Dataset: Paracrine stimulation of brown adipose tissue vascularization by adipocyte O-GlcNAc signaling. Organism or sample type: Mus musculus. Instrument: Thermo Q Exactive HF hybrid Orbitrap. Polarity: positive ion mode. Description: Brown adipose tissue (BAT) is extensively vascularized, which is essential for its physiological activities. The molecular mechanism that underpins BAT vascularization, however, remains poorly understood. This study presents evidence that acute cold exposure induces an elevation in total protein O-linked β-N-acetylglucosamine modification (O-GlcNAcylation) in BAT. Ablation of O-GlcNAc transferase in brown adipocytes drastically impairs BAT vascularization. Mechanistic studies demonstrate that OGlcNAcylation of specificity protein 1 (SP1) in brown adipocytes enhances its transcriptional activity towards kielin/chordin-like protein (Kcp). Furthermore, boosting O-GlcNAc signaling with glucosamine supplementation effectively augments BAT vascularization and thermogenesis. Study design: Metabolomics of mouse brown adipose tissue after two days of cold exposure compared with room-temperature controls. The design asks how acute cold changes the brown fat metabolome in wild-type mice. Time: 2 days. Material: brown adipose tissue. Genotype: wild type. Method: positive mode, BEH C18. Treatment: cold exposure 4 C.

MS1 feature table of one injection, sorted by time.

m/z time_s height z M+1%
333.5390 74 7.4e5 1 22
172.0607 74 7.1e5 - -
212.0533 74 6.3e5 - -
281.2475 74 5.2e5 - -
235.1291 74 4.8e5 - -
148.0607 74 4.2e5 - -
84.0446 74 4.2e5 - -
224.9486 74 3.6e5 - -
321.1656 75 1.6e6 1 13
76.7702 75 9.8e5 - -
308.0855 75 3.3e6 1 2
184.9858 75 9.0e5 - -
170.9819 75 5.0e5 - -
141.9588 76 4.1e6 - -
163.9769 76 1.3e6 - -
114.9717 76 9.5e5 - -
182.9854 76 9.1e5 - -
123.0555 77 3.3e6 - -
429.5528 77 3.7e5 2 28
193.9304 77 3.7e5 - -
101.0235 77 3.5e5 - -
157.0133 78 8.1e5 1 9
277.9720 78 5.1e5 1 9
129.0185 79 3.0e6 1 6
175.0240 79 2.0e6 1 6
210.0611 79 1.7e6 1 8
324.1288 79 7.1e5 1 16
291.0112 79 3.8e5 - -
152.0569 79 3.8e5 - -
364.0653 79 4.1e6 1 11
291.9512 79 3.8e6 1 6
118.0864 79 3.4e6 - -
215.0165 79 3.3e6 1 6
139.0028 79 2.4e6 1 8
147.0290 79 1.9e6 1 6
111.0078 79 1.1e6 1 5
437.9730 79 1.0e6 1 7
193.0346 79 9.0e5 1 8
219.9667 79 7.1e5 - -
201.9562 79 4.6e5 - -
287.9801 79 3.9e5 - -
135.1208 81 5.0e6 - -
132.0993 82 8.1e5 - -
127.0368 82 4.0e5 - -
141.9588 83 4.3e6 - -
97.9689 84 7.4e5 - -
133.0992 86 8.2e5 - -
90.0551 86 6.5e5 - -
154.0477 86 4.1e5 - -
201.0526 86 1.4e6 1 5
203.9718 86 6.7e5 1 5
263.1603 87 3.9e5 - -
128.9510 87 1.1e6 1 4
204.9797 87 7.8e5 - -
87.0442 88 1.2e6 1 6
73.0649 88 1.1e6 - -
242.9826 89 1.3e6 1 8
134.1086 89 4.1e5 - -
233.1134 89 1.6e6 1 9
134.1063 89 1.0e6 1 10
133.0991 89 7.9e5 - -
332.1469 90 8.2e5 1 13
132.0935 90 4.3e5 - -
132.0991 91 1.6e6 1 6
132.1103 91 3.8e5 - -
128.9510 93 1.2e6 - -
349.0442 93 4.5e5 - -
375.5102 94 1.9e6 2 40
480.1496 94 1.3e6 1 20
97.0285 94 7.2e5 - -
371.0363 94 3.3e5 - -
141.9588 94 3.7e6 - -
350.0517 94 1.0e6 - -
87.2622 94 5.9e5 - -
223.5231 94 5.6e5 - -
87.2630 94 3.8e5 - -
176.0379 95 1.9e6 - -
447.9717 95 1.1e6 1 23
549.5350 95 6.0e5 2 39
268.1041 95 5.5e5 1 12
233.0671 95 5.2e5 - -
368.0278 95 4.1e5 2 25
433.9924 95 3.6e5 1 23
123.0555 95 1.8e6 - -
98.9843 97 3.3e6 - -
176.0379 97 2.2e6 1 8
153.0661 97 4.2e5 - -
222.5040 97 3.5e5 - -
617.1354 97 3.4e5 - -
214.5178 97 3.9e5 2 15
265.0854 98 1.9e6 1 10
182.9855 98 9.0e5 - -
349.0676 98 3.2e5 - -
218.1389 99 9.1e5 1 11
96.9611 99 8.6e5 - -
281.0802 99 3.2e5 - -
141.9588 100 4.8e6 - -
143.9592 100 8.1e5 - -
132.1061 101 3.7e5 - -
126.9717 101 8.4e5 - -
123.0555 104 1.6e6 - -
537.1699 105 1.7e6 1 22
143.9592 105 1.1e6 - -
138.0430 105 7.5e5 - -
125.9864 105 4.5e5 - -
139.9635 105 4.0e5 - -
291.0700 105 3.6e5 1 12
314.1459 105 3.2e5 - -
182.9854 105 1.3e6 1 5
142.9666 107 9.2e5 - -
257.0698 107 6.5e5 2 18
186.9812 107 4.7e5 - -
184.9858 107 1.1e6 - -
194.9410 108 6.6e5 - -
223.9800 109 8.4e5 1 5
232.9803 109 6.7e5 1 6
294.1547 109 5.8e5 - -
208.9566 109 3.5e5 - -
98.9843 110 3.1e6 - -
107.0524 110 8.3e5 1 3
98.9843 111 3.1e6 - -
163.9768 111 2.0e6 - -
113.9639 111 1.9e6 - -
132.1021 111 3.3e6 - -
84.9598 111 1.2e6 - -
128.9510 112 2.6e6 - -
149.9612 112 1.4e6 - -
98.9843 114 2.9e6 - -
123.0554 114 1.5e6 - -
128.9509 115 2.7e6 - -
84.9598 115 1.3e6 - -
182.9854 118 1.1e6 - -
128.9509 119 2.9e6 - -
163.9768 119 2.6e6 - -
84.9598 119 1.3e6 - -
143.9592 119 8.6e5 - -
118.0864 119 2.8e6 - -
113.9639 120 1.9e6 - -
158.9616 121 9.3e5 - -
348.0703 123 5.2e5 1 11
239.1061 124 4.0e5 1 10
98.9843 125 2.6e6 - -
114.9717 125 1.3e6 - -
186.9565 126 4.8e5 - -
167.9718 126 3.7e5 - -
177.9561 126 3.3e5 - -
149.9612 126 1.9e6 - -
118.0864 127 2.8e6 - -
159.9694 127 1.9e6 - -
161.9698 127 6.7e5 - -
163.9768 128 3.0e6 - -
184.9858 128 9.8e5 - -
143.9592 128 9.4e5 - -
170.9819 128 6.8e5 - -
149.9612 131 1.9e6 - -
143.9592 131 9.6e5 - -
161.9698 131 6.8e5 - -
84.9598 132 1.4e6 - -
190.9878 133 9.8e5 - -
262.1649 134 1.6e6 1 13
297.1080 134 1.5e6 1 12
163.9768 135 3.6e6 - -
181.9875 135 1.1e6 - -
102.1279 136 5.8e5 1 7
118.0864 137 2.9e6 - -
184.9858 137 1.1e6 - -
257.0697 139 7.2e5 2 18
194.1178 140 8.6e5 - -
149.9612 140 2.0e6 1 2
374.1210 141 5.7e5 1 13
285.0829 142 3.6e6 1 12
153.0409 142 3.5e6 1 6
143.9592 142 1.1e6 - -
118.0864 145 2.8e6 - -
128.9509 145 2.4e6 - -
113.9639 145 2.3e6 - -
116.9721 145 1.0e6 - -
111.0234 145 3.3e5 - -
127.0731 147 6.7e5 1 6
181.9874 149 1.5e6 1 3
120.0809 150 1.2e6 - -
128.1078 151 3.3e6 - -
314.0911 151 1.6e6 2 21
140.9619 151 4.2e5 - -
118.0864 151 3.2e6 - -
84.9598 151 1.7e6 - -
132.9584 151 5.6e5 - -
127.1044 151 4.8e5 - -
143.9592 152 1.4e6 - -
149.0599 153 1.5e6 - -
91.0543 153 3.9e5 - -
84.9598 153 1.5e6 - -
166.0727 153 4.3e5 - -
131.0493 154 2.3e6 - -
73.0649 154 1.6e6 1 7
166.0812 154 1.8e6 - -
240.1020 154 5.4e5 1 15
91.0543 155 5.9e5 - -
323.0691 155 4.3e5 - -
166.0928 155 6.4e5 - -
141.9588 156 5.1e6 - -
166.0896 156 2.3e6 - -
287.0762 156 1.3e6 2 21
149.0599 157 2.8e6 - -
127.1044 157 2.8e6 1 12
166.0717 157 4.3e5 - -
177.1207 157 7.1e5 - -
175.1094 157 4.2e5 - -
111.0812 158 3.0e6 - -
188.0684 158 1.6e6 1 9
175.1128 158 1.3e6 - -
158.0901 158 1.1e6 - -
267.0975 158 1.0e6 1 13
91.0543 158 8.6e5 1 10
439.5969 158 6.5e5 - -
121.0779 158 6.4e5 1 12
173.1099 158 5.2e5 - -
331.1651 158 4.6e5 1 19
176.1228 158 3.8e5 - -
110.0779 158 3.3e5 - -
131.0493 158 3.8e6 1 11
127.1044 158 3.3e6 1 10
149.0599 158 2.9e6 1 11
149.9612 158 2.0e6 - -
107.0492 158 1.7e6 1 9
140.0795 158 1.3e6 - -
175.1119 158 1.2e6 - -
175.1210 158 1.2e6 - -
176.1136 158 7.5e5 - -
197.0986 158 4.7e5 - -
114.0727 158 4.3e5 - -
93.0700 158 3.9e5 - -
77.0385 158 3.5e5 - -
340.1953 158 3.4e5 - -
167.0838 159 1.7e6 1 10
175.1219 159 8.1e5 - -
127.0504 160 5.5e5 - -
247.1288 160 3.4e5 - -
98.9843 161 1.8e6 - -
84.9598 161 1.8e6 - -
118.0864 162 3.0e6 - -
149.9612 162 2.5e6 - -
181.9874 164 1.8e6 - -
307.0793 165 7.5e5 2 19
143.9592 166 1.3e6 - -
219.1341 166 8.6e5 1 9
299.0818 167 2.6e6 2 21
478.1082 167 4.8e5 1 14
246.1449 167 3.5e5 - -
189.1236 168 1.3e6 1 9
113.9639 168 1.9e6 - -
123.0554 168 1.1e6 - -
328.1389 169 8.5e5 1 15
161.9698 169 8.1e5 - -
304.1502 169 4.8e5 1 12
149.9612 170 2.5e6 - -
181.9874 170 1.9e6 - -
318.1910 171 9.9e5 1 17
118.0863 171 2.8e6 - -
141.9588 172 4.8e6 - -
159.9694 173 1.7e6 - -
394.1279 173 4.1e5 1 16
247.1289 175 3.6e6 1 11
223.1079 175 1.8e6 1 13
123.0554 175 1.1e6 - -
141.9588 175 5.0e6 - -
149.9612 175 2.7e6 - -
113.9639 175 1.9e6 - -
143.9592 175 1.3e6 - -
118.0864 176 3.1e6 - -
98.9843 176 1.5e6 - -
203.1393 176 7.0e5 1 11
115.0391 176 7.9e5 1 5
115.0755 176 3.5e5 - -
84.9598 178 2.0e6 - -
189.1236 178 2.1e6 1 8
181.9874 179 2.1e6 - -
223.1078 179 1.7e6 - -
233.1497 180 5.8e5 1 10
141.9588 181 5.1e6 - -
300.0842 181 4.9e5 1 10
318.1659 181 4.6e5 1 14
312.1917 182 3.4e5 1 17
242.1000 182 3.3e6 1 9
319.0348 182 6.7e5 1 8
202.1077 182 5.1e5 1 8
305.0556 182 3.8e5 - -
118.0864 184 3.2e6 - -
218.1390 184 4.2e5 - -
261.1445 185 7.1e5 1 13
84.9598 185 2.1e6 - -
149.9612 186 2.8e6 - -
181.9874 186 2.2e6 - -
143.9592 186 1.6e6 - -
123.0554 186 1.1e6 - -
201.1237 186 5.2e5 - -
229.1184 186 4.4e5 - -
222.1127 187 3.5e5 1 14
118.0863 188 3.0e6 - -
143.9592 189 1.5e6 - -
276.1805 189 7.1e5 1 14
118.0864 190 3.2e6 - -
181.9874 190 2.3e6 - -
252.0728 190 9.4e5 - -
161.9698 191 9.2e5 - -
149.9612 191 2.7e6 - -
229.1548 192 1.5e6 1 13
164.1228 192 6.2e5 - -
148.1058 193 5.6e5 - -
122.0902 193 5.0e5 - -
218.1389 193 4.3e5 - -
418.6948 193 3.2e5 2 44
136.1060 193 6.6e5 - -
121.0078 193 4.6e5 - -
118.0864 194 3.3e6 - -
165.1073 194 1.2e6 1 16
184.9858 194 9.3e5 - -
190.0835 194 4.5e5 - -
253.1183 194 4.0e5 1 16
162.1076 194 3.8e5 - -
164.1233 194 3.1e6 1 11
419.2499 194 2.9e6 1 23
150.0853 194 2.4e6 1 9
135.0967 194 1.8e6 1 9
163.1170 194 1.5e6 - -
151.0916 194 1.2e6 1 9
148.1061 194 1.1e6 1 13
122.0904 194 1.1e6 1 10
136.1061 194 9.9e5 - -
137.1124 194 7.6e5 1 12
232.1106 194 7.1e5 1 13
226.1236 194 6.5e5 1 13
123.0966 194 6.0e5 - -
149.0791 194 5.9e5 - -
179.1230 194 5.8e5 - -
260.1493 194 5.8e5 - -
134.0902 194 5.8e5 - -
224.1283 194 5.4e5 1 18
149.1124 194 4.6e5 - -
263.0400 194 3.9e5 - -
174.0854 194 3.6e5 - -
418.2437 194 3.4e5 - -
147.0982 194 3.3e5 - -
84.9598 195 2.4e6 - -
190.0835 195 7.4e5 1 21
208.1163 195 7.0e5 - -
121.0841 195 3.4e5 - -
132.9584 195 1.6e6 - -
414.2185 195 1.0e6 1 23
130.0652 195 8.1e5 - -
244.6577 195 3.5e5 2 27
139.0731 196 9.4e5 - -
214.1187 196 6.3e5 - -
149.0028 196 5.0e5 - -
159.0919 197 2.7e6 1 10
146.0602 197 2.3e6 1 9
143.9592 197 2.1e6 - -
130.0653 197 1.5e6 1 10
73.0649 197 1.5e6 - -
118.0653 197 1.3e6 1 7
206.0948 197 1.1e6 1 12
132.0810 197 1.1e6 - -
144.0810 197 1.1e6 1 17
160.0759 197 7.8e5 1 13
161.9815 197 7.1e5 - -
409.1871 197 5.6e5 - -
192.0926 197 4.7e5 - -
227.0792 197 4.6e5 - -
170.0602 197 4.6e5 1 12
221.0922 197 3.3e5 - -
131.9506 197 2.0e6 - -
97.9689 197 1.1e6 - -
223.1079 197 4.3e5 - -
174.0916 197 3.6e5 - -
149.9612 198 2.8e6 1 3
181.9874 198 2.3e6 - -
191.9720 198 6.1e5 - -
123.0554 199 1.0e6 - -
116.9721 200 1.3e6 - -
161.9698 200 9.8e5 - -
218.1388 200 6.3e5 1 11
161.9698 203 9.8e5 - -
244.1544 203 1.2e6 1 14
231.1704 203 4.5e5 1 10
276.1805 204 7.8e5 1 14
128.9509 206 1.0e6 - -
298.0967 206 4.2e6 1 12
136.0620 206 3.2e5 - -
161.9698 208 1.1e6 - -
295.1286 209 7.2e5 1 15
118.0863 209 3.0e6 - -
84.9598 209 2.3e6 - -
143.9591 209 1.7e6 - -
167.9718 209 3.9e5 - -
330.2021 209 3.7e5 1 16
181.9874 210 2.3e6 - -
149.9612 211 2.8e6 - -
318.1658 211 3.5e5 - -
272.1787 212 6.5e5 2 29
105.9349 213 5.9e5 - -
